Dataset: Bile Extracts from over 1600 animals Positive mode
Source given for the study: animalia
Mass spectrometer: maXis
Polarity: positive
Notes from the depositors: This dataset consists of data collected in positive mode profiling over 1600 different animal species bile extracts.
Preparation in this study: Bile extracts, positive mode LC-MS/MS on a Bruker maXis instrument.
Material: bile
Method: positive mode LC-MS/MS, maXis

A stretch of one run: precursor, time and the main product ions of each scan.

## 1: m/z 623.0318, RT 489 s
ms2:
  184.069: 16
  287.945: 9
  290.928: 10
  331.953: 15
  351.959: 9
  353.942: 10
  393.965: 21
  395.961: 10
  413.977: 27
  415.974: 21
  416.978: 8
  455.990: 26
  457.988: 8
  475.984: 29
  477.923: 11
  477.989: 36
  478.986: 10
  540.007: 100
  541.015: 12
  558.020: 49
  559.013: 11
  623.031: 97

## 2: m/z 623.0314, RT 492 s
ms2:
  182.973: 7
  184.070: 18
  226.947: 8
  267.943: 7
  287.956: 8
  329.963: 6
  331.955: 17
  333.947: 7
  351.953: 15
  353.964: 8
  391.978: 9
  393.973: 38
  394.985: 6
  413.976: 22
  415.979: 21
  455.989: 22
  475.989: 32
  477.988: 47
  540.002: 100
  541.013: 12
  558.014: 28
  623.025: 89

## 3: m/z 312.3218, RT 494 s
ms2:
  97.102: 5
  102.091: 13
  107.082: 5
  187.116: 5
  212.231: 4
  257.269: 4
  279.048: 5
  279.075: 17
  281.047: 5
  312.320: 100

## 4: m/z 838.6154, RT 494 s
ms2:
  146.981: 17
  161.132: 17
  184.072: 89
  203.146: 10
  208.002: 15
  226.953: 16
  339.265: 33
  371.286: 29
  372.291: 13
  413.257: 13
  414.295: 100
  415.299: 32
  430.293: 9
  433.323: 10
  451.335: 8
  652.601: 8
  654.607: 24
  778.612: 25
  779.603: 8
  782.634: 9
  803.600: 12
  836.652: 11

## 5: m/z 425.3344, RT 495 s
ms2:
  184.075: 6
  184.889: 10
  214.062: 6
  299.045: 5
  365.126: 5
  423.312: 10
  425.337: 100

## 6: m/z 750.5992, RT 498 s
ms2:
  184.073: 62
  185.076: 4
  200.951: 4
  216.895: 5
  301.139: 8
  360.327: 5
  413.264: 100
  414.168: 5
  414.268: 41
  415.207: 5
  415.275: 7
  570.517: 15
  694.508: 10
  695.435: 5

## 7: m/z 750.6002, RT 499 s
ms2:
  104.102: 9
  135.002: 7
  146.982: 14
  184.071: 100
  185.071: 12
  186.079: 5
  200.939: 5
  200.965: 5
  216.916: 10
  226.948: 5
  270.978: 6
  286.966: 4
  352.864: 6
  362.919: 5
  413.268: 26
  414.271: 12
  470.293: 7
  570.523: 21
  571.519: 11
  694.474: 10
  694.520: 9
  747.478: 5

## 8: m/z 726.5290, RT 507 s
ms2:
  146.982: 6
  184.073: 6
  395.254: 5
  452.273: 7
  470.287: 100
  471.289: 31
  542.489: 14
  666.484: 4
  726.525: 74

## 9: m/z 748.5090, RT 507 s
ms2:
  134.990: 12
  184.071: 100
  185.070: 7
  200.952: 23
  216.925: 5
  226.943: 10
  270.971: 5
  310.290: 7
  329.252: 4
  413.192: 4
  413.221: 5
  415.876: 4
  492.188: 6
  492.263: 41
  493.225: 7
  493.272: 14
  494.270: 5
  546.188: 4
  570.514: 5
  746.478: 4
  746.586: 5
  748.500: 28

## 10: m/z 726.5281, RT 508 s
ms2:
  134.997: 7
  146.977: 17
  184.068: 17
  184.078: 18
  189.164: 6
  192.923: 7
  200.950: 8
  395.247: 8
  452.254: 11
  470.287: 100
  471.294: 28
  472.298: 9
  542.333: 6
  542.487: 38
  543.486: 14
  544.450: 7
  544.496: 7
  666.490: 19
  667.473: 7
  668.525: 9
  669.489: 7
  726.532: 76

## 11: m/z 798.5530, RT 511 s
ms2:
  124.997: 4
  135.005: 8
  146.970: 5
  146.986: 5
  184.072: 100
  200.957: 5
  216.909: 4
  226.952: 9
  339.293: 5
  542.311: 4
  613.472: 5
  614.467: 4
  615.513: 12
  616.472: 6
  735.478: 4
  738.547: 4
  739.473: 12
  740.503: 7
  796.528: 6

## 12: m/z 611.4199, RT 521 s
ms2:
  114.103: 6
  135.000: 18
  184.075: 5
  200.952: 100
  201.953: 6
  202.954: 6
  213.150: 7
  216.924: 10
  226.953: 10
  242.936: 5
  258.914: 5
  270.958: 7
  270.976: 10
  283.259: 13
  336.928: 11
  356.260: 5
  417.839: 5
  433.314: 6
  488.365: 6
  609.316: 5
  609.343: 6

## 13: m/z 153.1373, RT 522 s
ms2:
  96.082: 10
  98.073: 5
  110.073: 4
  112.086: 4
  125.110: 7
  153.136: 100

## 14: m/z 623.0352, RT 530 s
ms2:
  158.964: 14
  216.919: 19
  226.950: 28
  287.941: 12
  289.930: 15
  291.935: 18
  331.955: 11
  332.946: 11
  393.970: 35
  413.972: 13
  415.963: 14
  456.001: 17
  457.974: 13
  475.940: 12
  475.995: 19
  477.995: 51
  478.974: 14
  540.006: 96
  541.015: 12
  558.018: 57
  621.452: 17
  623.035: 100

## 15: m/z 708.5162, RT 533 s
ms2:
  184.074: 34
  192.910: 4
  200.928: 9
  200.952: 10
  216.922: 5
  226.953: 10
  234.895: 4
  242.847: 7
  244.983: 5
  302.921: 5
  378.933: 5
  452.106: 4
  452.222: 25
  452.277: 100
  453.201: 4
  453.281: 25
  454.269: 8
  705.570: 4
  708.513: 52

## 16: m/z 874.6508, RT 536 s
ms2:
  146.973: 7
  158.960: 6
  184.070: 5
  190.924: 5
  200.946: 9
  216.920: 15
  226.946: 15
  252.875: 4
  296.305: 5
  396.872: 4
  410.843: 5
  429.337: 4
  447.317: 8
  461.164: 5
  464.272: 6
  472.215: 5
  472.297: 21
  745.458: 5
  809.362: 4
  811.652: 4
  871.647: 5
  874.657: 100

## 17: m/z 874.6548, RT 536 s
ms2:
  135.001: 13
  146.979: 7
  158.965: 9
  184.063: 6
  200.951: 5
  201.966: 4
  206.894: 6
  216.923: 20
  218.846: 5
  226.946: 10
  245.989: 5
  270.956: 9
  310.922: 5
  342.879: 5
  386.316: 5
  472.127: 5
  472.221: 9
  472.297: 26
  473.304: 15
  497.343: 5
  605.553: 4
  874.653: 100

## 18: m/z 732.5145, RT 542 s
ms2:
  184.073: 30
  200.947: 9
  216.916: 5
  226.954: 4
  454.296: 4
  476.273: 100
  477.281: 25
  732.514: 56

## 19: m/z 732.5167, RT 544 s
ms2:
  135.003: 16
  184.072: 100
  185.072: 9
  200.954: 19
  216.926: 16
  226.922: 5
  226.951: 14
  260.944: 6
  301.134: 11
  336.928: 10
  394.894: 5
  410.968: 5
  414.312: 5
  436.291: 5
  454.188: 5
  454.292: 99
  455.302: 7
  476.212: 18
  476.277: 58
  477.285: 15
  718.548: 5
  732.521: 40

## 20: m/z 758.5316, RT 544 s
ms2:
  124.050: 5
  158.962: 12
  174.945: 5
  184.031: 8
  184.071: 58
  200.949: 10
  208.896: 5
  216.925: 22
  218.919: 10
  226.949: 30
  270.973: 5
  312.041: 6
  352.902: 6
  362.906: 6
  420.887: 7
  476.271: 100
  477.207: 7
  477.279: 31
  494.279: 5
  682.765: 4
  720.610: 5
  758.528: 64

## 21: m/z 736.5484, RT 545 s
ms2:
  134.999: 6
  184.079: 5
  200.952: 11
  226.951: 9
  270.983: 6
  436.271: 4
  454.291: 100
  455.295: 25
  456.307: 6
  476.278: 8
  733.536: 5
  736.555: 53

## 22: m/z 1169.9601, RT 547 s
ms2:
  405.309: 100
  406.312: 31
  407.317: 5
  423.321: 25
  424.322: 6
  446.333: 4

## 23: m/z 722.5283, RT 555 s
ms2:
  135.007: 7
  226.953: 4
  454.266: 4
  466.293: 100
  467.293: 29
  719.526: 6
  719.579: 5
  720.526: 5
  722.534: 62

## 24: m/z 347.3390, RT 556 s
ms2:
  123.090: 10
  124.117: 5
  137.104: 6
  138.112: 4
  149.098: 6
  165.130: 5
  177.065: 5
  179.154: 4
  332.303: 6
  347.340: 100

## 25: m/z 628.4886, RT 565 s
ms2:
  226.951: 11
  339.262: 5
  356.295: 6
  560.503: 100
  561.394: 4
  561.507: 41
  562.516: 7

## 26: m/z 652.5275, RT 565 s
ms2:
  107.967: 7
  134.997: 7
  200.962: 10
  216.922: 5
  226.947: 6
  325.260: 6
  395.274: 5
  396.207: 8
  396.284: 100
  397.284: 27
  609.268: 5
  649.456: 6
  652.529: 34

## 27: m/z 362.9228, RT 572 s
ms2:
  108.080: 4
  123.088: 14
  135.093: 4
  137.112: 5
  151.122: 5
  158.962: 27
  165.135: 5
  179.144: 5
  226.953: 9
  346.335: 8
  361.277: 9
  361.351: 100

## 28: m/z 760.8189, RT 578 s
ms2:
  135.002: 8
  151.009: 5
  158.932: 6
  158.962: 14
  162.043: 5
  184.070: 7
  200.950: 6
  216.926: 47
  218.893: 6
  218.922: 18
  226.952: 100
  227.956: 6
  262.980: 5
  270.979: 10
  294.926: 9
  352.897: 14
  354.893: 13
  362.932: 8
  420.889: 11
  477.279: 7
  490.922: 6
  757.634: 5

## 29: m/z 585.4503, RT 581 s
ms2:
  135.002: 11
  158.962: 6
  175.033: 3
  176.046: 3
  184.888: 4
  191.034: 3
  216.916: 7
  226.944: 6
  242.967: 3
  301.207: 3
  324.949: 3
  333.148: 4
  511.272: 4
  511.374: 4
  512.386: 3
  529.367: 8
  529.400: 7
  583.350: 3
  583.427: 3
  583.454: 3
  585.450: 100

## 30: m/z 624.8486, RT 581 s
ms2:
  158.931: 5
  158.968: 27
  200.952: 9
  216.922: 35
  218.916: 7
  226.910: 5
  226.949: 41
  289.943: 4
  329.953: 4
  333.956: 4
  457.965: 5
  476.002: 5
  477.986: 10
  540.013: 21
  558.008: 8
  621.846: 4
  622.031: 100
  623.030: 21
